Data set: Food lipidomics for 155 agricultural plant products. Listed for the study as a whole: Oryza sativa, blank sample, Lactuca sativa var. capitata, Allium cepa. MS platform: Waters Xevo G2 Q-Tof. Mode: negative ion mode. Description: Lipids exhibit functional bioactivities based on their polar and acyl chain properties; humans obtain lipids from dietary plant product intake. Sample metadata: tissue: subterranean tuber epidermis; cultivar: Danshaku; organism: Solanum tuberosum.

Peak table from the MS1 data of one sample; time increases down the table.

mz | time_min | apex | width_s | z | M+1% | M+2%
255.820 | 1.05 | 3.4e2 | 6 | - | - | -
210.946 | 1.05 | 3.1e2 | 2 | - | - | -
298.992 | 1.05 | 1.2e2 | 4 | - | - | -
132.868 | 1.05 | 1.6e2 | 7 | - | - | -
295.044 | 1.05 | 1.2e2 | 4 | - | - | -
162.837 | 1.05 | 3.5e2 | 2 | - | - | -
305.944 | 1.05 | 1.3e2 | 2 | - | - | -
109.044 | 1.06 | 3.2e2 | 1 | - | - | -
324.711 | 1.06 | 2.8e2 | 1 | - | - | -
142.885 | 1.06 | 1.1e2 | 2 | - | - | -
311.219 | 1.07 | 3.0e2 | 5 | - | - | -
189.858 | 1.07 | 1.9e2 | 4 | - | - | -
187.858 | 1.07 | 3.6e2 | 3 | - | - | -
141.864 | 1.07 | 1.8e2 | 4 | - | - | -
125.876 | 1.07 | 2.2e2 | 3 | - | - | -
187.863 | 1.08 | 3.2e2 | 3 | - | - | -
134.869 | 1.08 | 1.4e2 | 3 | - | - | -
320.717 | 1.08 | 4.1e2 | 5 | - | - | -
299.197 | 1.08 | 2.6e2 | 2 | - | - | -
106.039 | 1.08 | 1.2e2 | 2 | - | - | -
177.016 | 1.09 | 1.3e2 | 3 | - | - | -
134.862 | 1.09 | 3.1e2 | 2 | - | - | -
134.035 | 1.09 | 1.5e2 | 3 | - | - | -
257.819 | 1.10 | 4.3e2 | 4 | - | - | -
142.879 | 1.10 | 2.3e2 | 2 | - | - | -
144.881 | 1.10 | 2.2e2 | 5 | - | - | -
303.938 | 1.10 | 2.1e2 | 1 | - | - | -
134.987 | 1.10 | 1.6e2 | 2 | - | - | -
100.933 | 1.11 | 3.4e2 | 2 | - | - | -
199.809 | 1.11 | 2.4e2 | 2 | - | - | -
341.052 | 1.11 | 3.9e2 | 2 | - | - | -
160.842 | 1.11 | 3.2e2 | 2 | - | - | -
297.870 | 1.12 | 1.3e2 | 3 | - | - | -
143.865 | 1.13 | 1.4e2 | 5 | - | - | -
206.969 | 1.13 | 2.9e2 | 1 | - | - | -
189.858 | 1.13 | 2.0e2 | 3 | - | - | -
210.945 | 1.14 | 2.3e2 | 2 | - | - | -
291.194 | 1.14 | 2.0e2 | 2 | - | - | -
107.026 | 1.14 | 1.8e2 | 2 | - | - | -
197.811 | 1.15 | 5.3e2 | 3 | - | - | -
137.014 | 1.15 | 1.8e2 | 1 | - | - | -
303.936 | 1.15 | 1.3e2 | 3 | - | - | -
322.714 | 1.15 | 4.7e2 | 3 | - | - | -
168.887 | 1.15 | 3.5e2 | 3 | - | - | -
142.884 | 1.15 | 2.5e2 | 3 | - | - | -
252.992 | 1.15 | 2.2e2 | 1 | - | - | -
199.807 | 1.16 | 3.1e2 | 2 | - | - | -
305.940 | 1.16 | 3.0e2 | 2 | - | - | -
138.022 | 1.16 | 2.0e2 | 1 | - | - | -
277.182 | 1.16 | 1.4e2 | 2 | - | - | -
160.843 | 1.17 | 3.6e2 | 3 | - | - | -
220.847 | 1.17 | 1.8e2 | 1 | - | - | -
292.201 | 1.17 | 4.4e2 | 1 | - | - | -
121.044 | 1.17 | 3.9e2 | 2 | - | - | -
100.933 | 1.18 | 2.8e2 | 2 | - | - | -
141.870 | 1.18 | 1.8e2 | 3 | - | - | -
341.038 | 1.18 | 1.6e2 | 2 | - | - | -
121.040 | 1.18 | 3.0e2 | 2 | - | - | -
189.860 | 1.18 | 2.1e2 | 3 | - | - | -
187.859 | 1.18 | 1.9e2 | 4 | - | - | -
195.811 | 1.18 | 3.6e2 | 5 | - | - | -
320.713 | 1.19 | 4.2e2 | 2 | - | - | -
180.837 | 1.19 | 5.6e2 | 6 | - | - | -
257.820 | 1.19 | 2.7e2 | 2 | - | - | -
187.864 | 1.20 | 2.4e2 | 2 | - | - | -
303.941 | 1.20 | 2.0e2 | 3 | - | - | -
292.196 | 1.20 | 3.5e2 | 3 | - | - | -
134.864 | 1.20 | 3.4e2 | 3 | - | - | -
223.836 | 1.20 | 1.5e2 | 1 | - | - | -
136.054 | 1.20 | 1.5e2 | 4 | - | - | -
263.889 | 1.21 | 2.6e2 | 2 | - | - | -
134.037 | 1.21 | 2.2e2 | 2 | - | - | -
295.049 | 1.21 | 2.0e2 | 2 | - | - | -
210.950 | 1.21 | 3.5e2 | 2 | - | - | -
318.720 | 1.21 | 2.4e2 | 3 | - | - | -
256.958 | 1.22 | 3.1e2 | 1 | - | - | -
162.839 | 1.23 | 3.8e2 | 2 | - | - | -
294.210 | 1.23 | 1.3e2 | 2 | - | - | -
100.939 | 1.23 | 1.8e2 | 2 | - | - | -
125.877 | 1.23 | 1.5e2 | 2 | - | - | -
261.896 | 1.24 | 2.4e2 | 4 | - | - | -
263.895 | 1.25 | 2.7e2 | 3 | - | - | -
292.199 | 1.25 | 2.6e2 | 2 | - | - | -
141.866 | 1.25 | 2.5e2 | 2 | - | - | -
162.844 | 1.25 | 2.5e2 | 2 | - | - | -
210.948 | 1.25 | 2.4e2 | 3 | - | - | -
178.976 | 1.25 | 2.1e2 | 3 | - | - | -
199.801 | 1.25 | 1.9e2 | 3 | - | - | -
107.026 | 1.25 | 1.8e2 | 1 | - | - | -
160.841 | 1.26 | 3.3e2 | 7 | - | - | -
320.719 | 1.26 | 4.0e2 | 3 | - | - | -
143.866 | 1.26 | 1.9e2 | 3 | - | - | -
189.855 | 1.26 | 1.3e2 | 2 | - | - | -
187.862 | 1.27 | 4.4e2 | 3 | - | - | -
721.363 | 1.27 | 2.0e2 | 4 | - | - | -
106.040 | 1.28 | 2.0e2 | 3 | - | - | -
195.812 | 1.28 | 4.2e2 | 4 | - | - | -
243.904 | 1.28 | 1.1e2 | 2 | - | - | -
261.897 | 1.28 | 2.2e2 | 1 | - | - | -
134.865 | 1.29 | 1.1e2 | 2 | - | - | -
141.869 | 1.29 | 3.1e2 | 4 | - | - | -
177.021 | 1.29 | 2.1e2 | 4 | - | - | -
257.818 | 1.30 | 3.5e2 | 3 | - | - | -
297.866 | 1.30 | 1.5e2 | 3 | - | - | -
303.941 | 1.30 | 2.8e2 | 3 | - | - | -
210.953 | 1.30 | 2.1e2 | 2 | - | - | -
595.295 | 1.30 | 1.8e2 | 3 | - | - | -
162.837 | 1.31 | 4.2e2 | 2 | - | - | -
303.938 | 1.31 | 4.0e2 | 1 | - | - | -
125.874 | 1.32 | 2.7e2 | 2 | - | - | -
299.002 | 1.32 | 1.1e2 | 5 | - | - | -
214.879 | 1.32 | 1.6e2 | 2 | - | - | -
210.948 | 1.33 | 2.7e2 | 3 | - | - | -
223.839 | 1.33 | 4.0e2 | 2 | - | - | -
263.887 | 1.33 | 1.1e2 | 2 | - | - | -
259.816 | 1.33 | 2.7e2 | 2 | - | - | -
168.888 | 1.33 | 2.7e2 | 2 | - | - | -
243.893 | 1.33 | 2.6e2 | 2 | - | - | -
318.712 | 1.33 | 2.1e2 | 1 | - | - | -
299.864 | 1.33 | 1.6e2 | 1 | - | - | -
121.029 | 1.33 | 1.6e2 | 2 | - | - | -
144.877 | 1.34 | 2.0e2 | 2 | - | - | -
134.037 | 1.34 | 1.6e2 | 6 | - | - | -
178.978 | 1.34 | 1.2e2 | 3 | - | - | -
303.940 | 1.34 | 4.1e2 | 2 | - | - | -
305.939 | 1.34 | 3.5e2 | 1 | - | - | -
143.865 | 1.34 | 1.7e2 | 5 | - | - | -
195.811 | 1.35 | 4.5e2 | 2 | - | - | -
261.894 | 1.35 | 4.3e2 | 2 | - | - | -
199.806 | 1.35 | 3.8e2 | 4 | - | - | -
322.716 | 1.35 | 3.8e2 | 2 | - | - | -
179.035 | 1.36 | 1.5e2 | 2 | - | - | -
141.869 | 1.37 | 1.2e2 | 2 | - | - | -
160.841 | 1.37 | 3.7e2 | 3 | - | - | -
297.866 | 1.38 | 2.6e2 | 2 | - | - | -
320.719 | 1.39 | 4.1e2 | 5 | - | - | -
142.882 | 1.39 | 2.3e2 | 2 | - | - | -
177.018 | 1.39 | 3.1e2 | 2 | - | - | -
322.711 | 1.40 | 2.7e2 | 2 | - | - | -
189.854 | 1.40 | 2.9e2 | 2 | - | - | -
132.863 | 1.40 | 2.2e2 | 2 | - | - | -
339.912 | 1.40 | 1.8e2 | 1 | - | - | -
324.719 | 1.40 | 1.7e2 | 5 | - | - | -
318.716 | 1.40 | 1.7e2 | 2 | - | - | -
107.024 | 1.40 | 1.7e2 | 4 | - | - | -
255.824 | 1.41 | 3.1e2 | 2 | - | - | -
210.951 | 1.41 | 2.8e2 | 3 | - | - | -
182.839 | 1.41 | 1.1e2 | 2 | - | - | -
160.841 | 1.42 | 3.6e2 | 2 | - | - | -
299.205 | 1.42 | 1.7e2 | 3 | - | - | -
132.870 | 1.42 | 1.4e2 | 3 | - | - | -
199.798 | 1.42 | 4.4e2 | 2 | - | - | -
223.840 | 1.42 | 2.6e2 | 3 | - | - | -
160.844 | 1.44 | 4.5e2 | 2 | - | - | -
178.979 | 1.44 | 2.7e2 | 3 | - | - | -
191.018 | 1.44 | 2.0e2 | 1 | - | - | -
144.879 | 1.44 | 4.5e2 | 2 | - | - | -
322.715 | 1.44 | 2.7e2 | 1 | - | - | -
214.879 | 1.45 | 3.6e2 | 2 | - | - | -
303.939 | 1.45 | 2.5e2 | 1 | - | - | -
130.040 | 1.45 | 2.2e2 | 2 | - | - | -
158.974 | 1.47 | 4.1e2 | 2 | - | - | -
296.235 | 1.47 | 3.9e2 | 4 | - | - | -
257.818 | 1.47 | 3.8e2 | 4 | - | - | -
320.715 | 1.47 | 3.7e2 | 4 | - | - | -
311.230 | 1.47 | 1.5e2 | 3 | - | - | -
106.039 | 1.47 | 2.5e2 | 2 | - | - | -
454.050 | 1.47 | 2.4e2 | 5 | - | - | -
134.866 | 1.47 | 1.8e2 | 3 | - | - | -
156.055 | 1.47 | 1.2e2 | 2 | - | - | -
322.712 | 1.47 | 3.4e2 | 3 | - | - | -
255.827 | 1.47 | 2.7e2 | 5 | - | - | -
263.885 | 1.47 | 1.4e2 | 4 | - | - | -
187.861 | 1.48 | 2.4e2 | 4 | - | - | -
513.301 | 1.48 | 1.2e2 | 4 | - | - | -
199.805 | 1.49 | 3.1e2 | 3 | - | - | -
457.052 | 1.50 | 1.2e2 | 4 | - | - | -
181.840 | 1.50 | 1.2e2 | 3 | - | - | -
197.810 | 1.51 | 5.6e2 | 9 | - | - | -
148.051 | 1.51 | 3.9e2 | 4 | - | - | -
255.822 | 1.51 | 3.4e2 | 6 | - | - | -
107.028 | 1.51 | 1.4e2 | 3 | - | - | -
137.011 | 1.51 | 1.2e2 | 5 | - | - | -
142.883 | 1.52 | 4.6e2 | 4 | - | - | -
723.383 | 1.52 | 3.1e2 | 4 | - | - | -
439.155 | 1.52 | 1.9e2 | 4 | - | - | -
146.937 | 1.53 | 2.4e2 | 3 | - | - | -
559.323 | 1.54 | 4.3e2 | 3 | - | - | -
100.932 | 1.54 | 3.9e2 | 6 | - | - | -
177.017 | 1.54 | 2.3e2 | 2 | - | - | -
164.836 | 1.55 | 2.0e2 | 3 | - | - | -
144.881 | 1.55 | 5.3e2 | 1 | - | - | -
320.719 | 1.55 | 5.0e2 | 11 | - | - | -
245.892 | 1.55 | 1.2e2 | 3 | - | - | -
243.904 | 1.56 | 2.5e2 | 4 | - | - | -
677.387 | 1.56 | 1.8e2 | 2 | - | - | -
199.803 | 1.56 | 3.6e2 | 4 | - | - | -
122.897 | 1.56 | 1.8e2 | 2 | - | - | -
130.039 | 1.57 | 1.6e2 | 2 | - | - | -
341.049 | 1.57 | 2.1e2 | 2 | - | - | -
